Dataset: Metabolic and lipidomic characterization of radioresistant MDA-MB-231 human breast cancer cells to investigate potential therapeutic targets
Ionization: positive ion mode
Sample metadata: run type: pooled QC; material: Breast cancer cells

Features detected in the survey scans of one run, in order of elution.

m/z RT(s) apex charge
1041.5 28 2.0e4 -
797.3 28 1.8e4 -
1043.0 28 1.8e4 -
626.2 28 2.1e4 -
508.6 28 3.2e4 -
1036.8 28 2.3e4 1
591.2 28 2.2e4 -
607.2 28 2.1e4 -
615.4 28 1.7e4 -
1036.3 28 3.1e4 -
522.3 28 2.4e4 -
744.5 28 2.4e4 -
1087.8 28 2.1e4 -
591.7 28 1.9e4 -
617.4 28 1.9e4 -
815.0 28 2.4e4 -
624.0 28 2.1e4 -
984.9 28 1.9e4 -
627.9 28 1.9e4 -
734.5 29 2.6e4 -
794.6 29 2.3e4 -
897.3 29 1.8e4 -
806.3 29 1.8e4 -
836.5 29 1.8e4 -
592.7 29 3.2e4 -
944.2 29 1.8e4 -
831.1 29 1.8e4 -
685.1 29 2.3e4 -
685.8 29 2.0e4 -
625.6 29 1.9e4 -
611.2 29 3.6e4 -
796.6 29 2.1e4 -
746.5 29 3.2e4 -
611.7 29 3.1e4 -
810.6 29 2.7e4 -
638.9 29 1.9e4 -
775.0 29 2.9e4 -
564.1 29 2.5e4 -
798.6 29 2.1e4 -
1043.6 29 2.1e4 1
